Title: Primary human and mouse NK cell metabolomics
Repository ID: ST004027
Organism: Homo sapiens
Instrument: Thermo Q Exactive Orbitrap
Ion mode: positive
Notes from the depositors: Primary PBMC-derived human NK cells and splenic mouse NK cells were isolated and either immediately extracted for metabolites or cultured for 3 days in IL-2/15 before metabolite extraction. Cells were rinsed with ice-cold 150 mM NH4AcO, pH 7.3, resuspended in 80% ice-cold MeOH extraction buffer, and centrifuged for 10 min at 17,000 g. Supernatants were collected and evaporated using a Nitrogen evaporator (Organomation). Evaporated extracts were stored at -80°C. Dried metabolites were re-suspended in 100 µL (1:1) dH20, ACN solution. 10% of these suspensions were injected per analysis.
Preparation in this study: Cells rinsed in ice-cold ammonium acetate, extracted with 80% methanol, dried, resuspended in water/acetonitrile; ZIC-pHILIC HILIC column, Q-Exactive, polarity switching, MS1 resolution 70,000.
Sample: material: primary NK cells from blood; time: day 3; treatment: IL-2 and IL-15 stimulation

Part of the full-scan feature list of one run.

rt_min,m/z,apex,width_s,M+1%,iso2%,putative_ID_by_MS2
7.06,331.110,1.7e5,13,-,-,
7.06,124.999,1.6e5,19,-,-,
7.06,383.115,1.3e5,25,-,-,
7.06,90.058,1.1e5,12,-,-,
7.11,258.109,6.1e7,19,9,1,C8H21NO6P+
7.11,90.055,2.0e7,15,3,1,
7.11,309.128,8.8e6,19,12,2,C11H21N2O8+
7.11,132.077,2.8e6,15,5,-,
7.11,291.118,1.8e6,19,11,-,
7.11,104.107,1.8e6,19,5,-,
7.11,273.107,7.8e5,19,14,-,
7.11,290.134,4.1e5,18,13,-,
7.11,184.073,3.1e5,22,-,-,C5H15NO4P+
7.11,446.158,2.4e5,22,17,-,
7.11,284.079,2.3e5,12,-,-,
7.11,259.107,2.1e5,15,-,-,
7.11,225.087,1.3e5,19,-,-,
7.11,458.166,1.3e5,15,-,-,
7.16,773.075,4.8e5,12,-,-,
7.16,148.004,2.7e5,15,-,-,
7.16,523.047,1.9e5,9,-,-,
7.16,83.061,1.6e5,28,-,-,
7.16,775.071,1.6e5,9,-,-,
7.21,126.022,9.4e6,12,2,4,C2H7NO3S [M+H]+
7.21,84.045,2.7e6,9,-,-,
7.21,129.066,2.6e6,15,5,-,
7.21,108.012,4.1e5,12,-,-,
7.26,102.055,6.1e5,9,-,-,
7.26,130.041,1.3e5,22,-,-,
7.31,130.044,7.6e5,12,-,-,
7.31,147.069,7.0e5,12,-,-,
7.31,147.071,5.1e5,19,-,-,
7.31,131.047,4.3e5,12,-,-,
7.31,130.042,3.6e5,19,-,-,
7.31,147.067,3.4e5,19,-,-,
7.31,293.145,1.3e5,19,-,-,
7.37,130.050,1.3e8,22,6,1,C5H8NO3+
7.37,147.076,1.2e8,22,0,1,
7.37,148.079,6.9e6,22,2,-,
7.37,101.071,4.6e6,22,4,-,
7.37,190.107,2.0e6,25,8,-,
7.37,208.118,1.2e6,25,7,-,C8H18NO5+
7.37,102.055,8.4e5,16,-,-,
7.37,85.048,4.7e5,22,6,-,
7.37,112.039,1.6e5,22,-,-,
7.37,169.985,1.2e5,12,-,-,
7.42,169.058,3.5e6,19,6,-,C5H10N2O3 [M+Na]+
7.42,151.047,9.7e5,19,-,-,
7.42,148.073,9.6e5,22,5,-,
7.42,130.054,9.1e5,22,-,-,
7.42,130.045,8.9e5,16,-,-,
7.42,147.070,8.6e5,19,-,-,
7.42,147.081,8.2e5,22,-,-,
7.42,171.076,5.7e5,26,11,-,
7.42,130.056,3.9e5,19,-,-,
7.42,147.084,3.4e5,19,-,-,
7.42,146.092,2.0e5,16,-,-,
7.42,358.163,1.8e5,22,-,-,
7.42,146.081,1.6e5,42,-,-,
7.42,315.114,1.3e5,16,-,-,
7.42,84.042,1.3e5,16,-,-,
7.42,130.065,1.3e5,19,-,-,
7.42,147.095,1.1e5,16,-,-,
7.47,152.031,6.5e5,19,-,-,
7.47,131.047,4.9e5,16,-,-,
7.47,185.032,1.2e5,20,-,-,
7.47,128.071,1.1e5,47,-,-,
7.53,133.060,3.5e5,20,-,-,
7.53,191.040,2.7e5,20,-,-,
7.53,136.062,2.0e5,23,-,-,
7.58,348.069,3.5e6,16,10,1,
7.58,370.051,2.6e5,19,-,-,
7.64,664.115,4.3e5,20,26,5,
7.64,123.055,3.7e5,13,8,-,
7.64,559.157,3.3e5,16,-,-,
7.64,118.086,2.6e5,85,-,-,
7.64,119.118,1.2e5,13,-,-,
7.69,112.112,2.2e6,51,-,-,C7H14N+
7.74,106.050,1.1e6,16,3,3,
7.74,202.068,9.7e5,13,5,-,C6H13NNaO5+
7.74,250.050,1.8e5,45,-,-,
7.74,88.040,1.6e5,16,-,-,
7.74,249.095,1.3e5,16,-,-,
7.80,162.076,1.2e7,19,6,1,
7.80,144.065,2.3e6,19,6,-,
7.80,227.113,1.4e6,16,9,-,Carnosine; C9H14N4O3 [M+H]+
7.80,180.086,7.7e5,19,7,-,
7.80,391.173,3.6e5,16,15,-,
7.80,97.029,3.3e5,19,7,-,
7.80,115.039,2.0e5,19,-,-,
7.80,219.097,2.0e5,16,-,-,
7.80,127.039,1.9e5,22,-,-,
7.80,126.055,1.9e5,19,-,-,
7.80,145.049,1.2e5,22,-,-,
7.85,308.090,5.7e5,19,11,5,
7.85,216.063,4.2e5,19,6,-,
7.85,238.045,3.5e5,16,-,-,
7.85,330.072,2.9e5,16,-,-,
7.85,276.118,2.4e5,16,10,-,
7.85,298.100,1.2e5,16,-,-,
7.85,260.026,1.2e5,13,-,-,
7.90,84.045,3.7e6,9,5,-,
7.90,364.120,6.4e5,19,12,-,
7.90,342.139,6.4e5,19,12,-,
7.90,323.144,4.8e5,12,12,-,
7.90,365.104,3.2e5,32,17,-,
7.95,148.060,3.8e7,19,6,1,
7.95,130.050,1.5e7,19,6,1,
7.95,102.055,4.1e6,19,4,-,
7.95,170.042,9.1e5,12,4,-,
7.95,192.024,4.6e5,19,6,-,
7.95,152.032,2.2e5,16,-,-,
7.95,120.044,2.0e5,16,-,-,
7.95,131.034,1.6e5,19,-,-,
7.95,317.082,1.3e5,16,22,-,
7.95,149.057,1.3e5,19,-,-,
7.95,267.097,1.2e5,16,-,-,
8.01,159.076,3.3e5,16,-,-,
8.01,148.055,3.3e5,12,-,-,
8.01,176.103,2.3e5,16,-,-,Citrulline; C6H13N3O3 [M+H]+
8.01,249.107,1.3e5,13,-,-,
8.01,212.086,1.2e5,57,-,-,
8.06,375.089,1.2e5,13,-,-,
8.11,206.055,2.4e6,22,5,1,
8.11,399.143,7.5e5,19,18,5,
8.11,184.064,6.0e5,19,-,-,
8.11,184.066,5.2e5,19,-,-,
8.11,184.062,3.1e5,22,-,-,
8.11,222.029,2.3e5,16,-,-,
8.11,184.060,1.2e5,22,-,-,
8.11,146.982,1.2e5,19,-,-,
8.11,184.089,1.2e5,22,-,-,
8.16,184.073,9.4e7,19,6,1,C5H15NO4P+
8.16,367.138,3.1e6,13,9,-,C10H29N2O8P2+
8.16,262.050,1.3e6,22,4,4,
8.16,395.160,6.8e5,16,13,3,
8.16,125.000,4.1e5,22,-,-,
8.16,185.070,3.2e5,22,-,-,
8.16,116.034,3.1e5,10,-,-,
8.16,389.120,3.0e5,16,-,-,
8.16,427.105,2.5e5,13,-,-,
8.16,361.074,2.0e5,13,-,-,
8.16,74.024,1.3e5,16,-,-,
8.16,417.142,1.2e5,16,-,-,
8.22,134.045,2.4e6,16,5,-,
8.22,88.040,6.3e5,16,-,-,
8.22,178.008,2.0e5,16,-,-,
8.32,547.186,3.9e5,19,18,-,
8.38,310.113,9.9e5,16,10,-,
8.38,292.102,5.9e5,16,12,-,C11H18NO8+
8.38,98.985,1.4e5,19,-,-,
8.43,342.139,3.1e7,16,14,2,
8.43,180.086,9.1e5,16,7,4,
8.43,276.118,8.5e5,13,9,-,
8.43,222.097,6.7e5,16,-,-,C8H16NO6+
8.43,324.128,4.0e5,16,10,-,
8.43,339.344,2.8e5,209,11,-,
8.43,399.128,2.4e5,61,-,-,
8.43,521.218,2.2e5,19,18,-,
8.43,204.086,1.5e5,26,-,-,
8.43,205.082,1.5e5,16,-,-,
8.48,364.120,2.2e7,22,14,2,C12H23NNaO10+
8.48,380.094,1.1e6,22,14,7,
8.48,192.032,5.1e5,19,7,-,
8.48,144.065,4.3e5,42,-,-,
8.48,146.027,3.0e5,16,-,-,
8.48,398.878,2.5e5,41,53,-,
8.48,214.098,1.5e5,49,9,-,
8.48,212.084,1.5e5,70,-,-,
8.48,212.105,1.2e5,67,-,-,
8.54,112.112,2.2e6,103,-,-,C7H14N+
8.54,575.208,1.1e6,29,23,-,
8.54,276.195,1.7e5,212,-,-,C17H26NO2+
8.59,241.031,3.3e6,13,6,8,Cystine; C6H12N2O4S2 [M+H]+
8.59,263.013,5.7e5,16,-,-,
8.59,151.983,1.2e5,13,-,-,
8.70,428.036,1.0e6,16,11,2,
8.70,450.018,1.9e5,13,-,-,
8.75,203.052,1.1e6,17,6,-,
8.81,234.077,1.8e6,30,7,5,
8.81,193.095,1.6e5,20,7,-,
8.86,142.026,1.2e6,17,-,-,
8.86,283.045,2.3e5,14,-,-,
8.92,164.008,3.7e5,17,-,-,
8.92,250.050,2.9e5,24,7,8,C7H17KNO4S+
8.92,305.027,1.9e5,14,-,-,
8.92,185.990,1.4e5,24,-,-,
9.15,104.107,8.6e7,17,0,-,
9.15,105.110,4.8e6,17,2,-,
9.21,104.113,1.3e5,17,-,-,
9.26,337.171,9.8e5,20,11,1,
9.38,265.111,1.2e6,24,13,4,C12H17N4OS+
9.38,122.071,8.4e5,24,7,-,C6H8N3+
9.38,144.048,3.0e5,24,-,-,
9.38,142.948,1.4e5,38,-,-,
9.49,118.086,2.1e5,197,6,-,C5H12NO2+
9.55,405.008,1.6e5,17,8,-,
9.55,104.071,1.5e5,135,-,-,C4H10NO2+
9.66,364.064,1.7e5,14,-,-,
9.66,134.045,1.6e5,14,-,-,
9.66,199.032,1.5e5,14,-,-,
9.66,617.947,1.2e5,21,39,-,
9.72,508.002,8.9e5,17,11,3,
9.72,529.970,7.3e5,17,23,15,
9.72,214.090,6.5e5,95,-,-,
9.78,427.094,1.3e6,13,14,7,
9.78,449.076,1.6e5,13,-,-,
9.83,203.150,1.5e5,17,9,-,
9.95,309.165,2.3e5,31,13,-,
9.95,112.087,1.2e5,45,-,-,
10.18,621.317,2.0e5,24,-,-,
10.24,709.933,3.3e5,24,6,-,
10.24,710.076,2.9e5,24,6,-,
10.24,709.790,2.5e5,24,9,-,
10.24,710.219,2.4e5,21,5,-,
10.24,828.087,1.5e5,24,7,-,
10.24,710.362,1.4e5,24,9,-,
10.24,621.443,1.3e5,27,-,-,
10.24,621.192,1.3e5,24,68,-,
10.35,257.005,3.6e5,14,6,-,C6H10O9P+
10.41,712.218,2.2e5,30,8,-,
10.41,712.361,2.0e5,30,9,-,
10.41,712.504,1.6e5,30,9,-,
10.41,712.074,1.6e5,27,11,-,
10.41,623.317,1.2e5,27,9,-,
10.41,623.442,1.2e5,20,-,-,
10.47,613.158,1.9e5,14,25,-,
10.47,142.938,1.7e5,17,-,-,
10.47,307.082,1.2e5,14,-,-,
10.52,157.170,2.1e5,50,11,-,
10.68,210.061,3.1e5,16,6,-,
10.68,193.034,1.8e5,16,-,-,
10.68,104.071,1.8e5,26,-,-,
10.68,236.998,1.3e5,29,6,-,
10.73,215.016,5.8e6,16,6,1,
10.73,256.030,8.0e5,16,13,15,
10.73,407.030,2.3e5,13,20,-,C18H10F3N2O4S+
10.73,147.029,1.6e5,16,-,-,
10.73,175.024,1.5e5,16,-,-,
10.73,297.056,1.4e5,16,17,15,
10.73,274.040,1.4e5,16,13,15,
10.73,444.030,1.3e5,16,11,-,
10.79,116.071,1.8e5,19,5,-,
10.79,133.097,1.5e5,19,6,-,
11.65,84.081,3.7e5,11,-,-,C5H10N+
11.70,246.181,1.5e5,20,15,-,C11H24N3O3+
11.76,147.113,1.2e7,20,6,-,
11.76,130.086,7.5e6,17,7,-,
11.76,169.094,9.2e5,20,7,-,
11.76,358.200,5.9e5,20,15,5,
11.76,191.076,3.7e5,24,7,-,
11.76,129.102,3.5e5,20,6,2,
12.15,175.110,4.0e5,16,-,-,
12.15,175.108,1.9e5,13,-,-,
12.15,157.108,1.8e5,20,9,-,
12.20,175.119,6.9e7,20,7,-,
12.20,386.206,1.3e6,20,12,4,
12.20,176.116,1.0e6,20,6,-,
12.20,158.092,9.9e5,20,6,-,C6H12N3O2+
12.20,197.101,7.7e5,20,7,-,
12.20,116.071,6.1e5,20,6,-,
12.20,371.211,5.1e5,16,14,-,C12H28N8NaO4+
12.20,130.097,4.7e5,20,6,-,
12.20,349.230,4.7e5,16,12,-,C12H29N8O4+
12.20,219.108,3.7e5,20,7,-,C7H15N4O4+
12.20,179.090,1.4e5,20,-,-,
12.26,219.082,2.6e5,27,7,-,
12.54,322.076,1.6e5,14,-,-,C11H16NO10+
13.05,112.112,1.0e6,159,-,-,C7H14N+
13.11,123.040,1.3e5,433,-,-,
15.04,118.086,1.9e5,536,-,-,C5H12NO2+
15.49,128.947,2.7e5,19,-,-,
15.54,128.953,7.0e7,23,1,1,
15.54,234.917,1.6e7,16,2,1,
15.54,274.909,1.5e7,16,2,1,
15.54,340.881,7.7e6,16,3,2,
15.54,168.946,5.7e6,19,1,1,
15.54,380.874,4.6e6,16,3,2,
15.54,446.845,3.8e6,16,5,2,
15.54,486.837,1.9e6,16,5,6,
15.54,552.809,1.8e6,16,5,4,
15.54,318.899,1.3e6,16,3,2,
15.54,424.863,1.2e6,16,5,3,
15.54,402.881,1.2e6,16,5,3,
15.54,592.801,8.9e5,16,7,12,
15.54,658.773,8.5e5,16,6,3,
15.54,208.938,7.1e5,16,-,-,
15.54,530.828,6.8e5,16,6,-,
15.54,508.846,6.4e5,16,5,-,
15.54,592.828,6.1e5,16,6,-,
15.54,614.810,5.5e5,16,7,-,
15.54,314.902,5.4e5,16,-,-,
15.54,212.032,5.0e5,26,6,4,
15.54,636.792,4.8e5,16,8,3,
15.54,296.917,4.1e5,16,-,-,
15.54,570.846,4.0e5,16,8,-,
15.54,486.864,3.9e5,16,6,-,
15.54,252.928,3.8e5,16,-,-,
15.54,676.810,3.5e5,16,11,-,
15.54,435.854,3.3e5,13,-,-,
15.54,698.792,3.3e5,16,11,-,
15.54,698.765,3.0e5,16,-,-,
15.54,654.828,2.7e5,16,-,-,
15.54,541.818,2.7e5,16,9,-,
15.54,720.774,2.7e5,16,5,-,
15.54,764.737,2.6e5,16,13,-,
15.54,393.863,2.5e5,13,-,-,
15.54,466.841,2.4e5,16,-,-,
15.54,464.882,2.4e5,16,-,-,
15.54,782.774,2.2e5,16,12,-,
15.54,499.827,2.2e5,16,-,-,
15.54,358.892,2.1e5,16,-,-,
15.54,420.866,2.1e5,16,-,-,
15.54,804.757,2.0e5,16,-,-,
15.54,166.975,1.9e5,29,-,-,
15.54,354.894,1.9e5,16,-,-,
15.54,742.756,1.9e5,16,-,-,
15.54,413.859,1.8e5,13,-,-,
15.54,519.838,1.8e5,13,-,-,
15.54,548.864,1.6e5,16,-,-,
15.54,760.792,1.5e5,13,-,-,
15.54,632.846,1.4e5,16,-,-,
15.54,738.810,1.4e5,13,-,-,
15.54,822.792,1.4e5,16,-,-,
15.54,561.828,1.4e5,16,-,-,
15.54,906.774,1.3e5,16,-,-,
15.54,550.837,1.3e5,13,-,-,
15.54,928.756,1.3e5,13,-,-,
15.54,716.828,1.3e5,16,-,-,
15.54,581.837,1.2e5,13,-,-,
15.59,234.077,8.5e5,156,7,-,C7H17NNaO4S+
15.59,128.946,2.0e5,16,-,-,
15.59,128.961,1.2e5,16,-,-,
15.87,250.891,1.2e5,14,-,-,
15.93,144.927,8.9e5,14,1,7,
16.04,160.901,9.4e5,27,1,14,
16.10,250.050,1.3e6,27,7,8,C7H17KNO4S+
16.10,176.875,1.1e6,17,1,22,
16.10,243.980,2.0e5,24,5,14,
16.50,274.910,1.4e5,60,-,-,
16.56,234.917,1.8e5,70,3,-,
16.62,128.953,8.9e5,118,-,-,
17.55,234.077,6.1e5,121,-,-,C7H17NNaO4S+
19.95,234.077,7.4e5,256,7,4,C7H17NNaO4S+
21.37,112.112,3.0e5,37,-,-,C7H14N+
21.37,118.086,1.6e5,114,-,-,
21.42,212.095,8.7e6,270,7,5,C7H18NO4S+
22.98,276.195,3.6e6,12,18,2,
22.98,234.185,2.9e5,12,-,-,
22.98,383.217,2.3e5,19,24,-,
22.98,365.206,2.0e5,16,21,-,
22.98,220.133,1.8e5,16,-,-,
22.98,316.187,1.7e5,12,-,-,
22.98,161.096,1.5e5,16,-,-,
22.98,353.206,1.4e5,16,-,-,
22.98,405.198,1.3e5,16,22,-,
22.98,290.268,1.2e5,12,-,-,
22.98,415.210,1.2e5,16,25,-,
23.04,228.195,2.8e6,12,13,-,C13H26NO2+
23.04,226.180,1.9e6,12,14,-,
23.04,149.023,1.2e6,12,9,-,
23.04,244.190,8.0e5,12,13,-,C13H26NO3+
23.04,209.153,7.3e5,12,12,-,
23.04,381.296,6.1e5,12,22,-,
23.04,172.133,5.2e5,16,11,10,
23.04,173.132,4.2e5,12,12,-,
23.04,208.169,3.9e5,9,14,-,
23.04,353.265,3.7e5,12,-,-,
23.04,109.101,3.7e5,16,9,-,
23.04,313.143,3.6e5,12,23,-,
23.04,191.143,3.5e5,9,13,-,
23.04,193.158,3.5e5,12,16,-,
23.04,198.185,3.4e5,13,12,-,
23.04,205.086,3.4e5,12,13,-,
23.04,211.169,3.4e5,12,12,-,
23.04,155.106,2.7e5,16,8,-,
23.04,359.314,2.6e5,12,-,-,
23.04,175.148,2.3e5,12,11,-,
23.04,163.148,2.1e5,9,-,-,
23.04,408.307,1.9e5,9,-,-,
23.04,91.055,1.9e5,12,-,-,
23.04,200.201,1.7e5,16,-,-,
23.04,214.180,1.5e5,16,14,-,
23.04,200.164,1.5e5,12,-,-,
23.04,181.158,1.4e5,12,-,-,
23.04,341.304,1.3e5,9,-,-,
23.04,352.320,1.2e5,12,22,-,
23.04,250.177,1.2e5,12,-,-,
23.04,331.284,1.1e5,12,-,-,
23.08,338.341,4.7e7,13,25,3,
23.08,279.093,2.6e6,13,18,2,
23.08,675.674,2.4e6,13,46,-,C44H87N2O2+
23.08,310.310,2.1e6,13,21,-,
23.08,360.323,9.2e5,13,25,-,
23.08,321.315,8.4e5,13,23,-,
23.08,336.325,7.3e5,13,26,48,
23.08,366.372,5.6e5,16,23,-,
23.08,312.325,3.4e5,13,20,-,
23.08,256.263,2.9e5,13,-,-,
23.08,282.278,1.8e5,13,-,-,
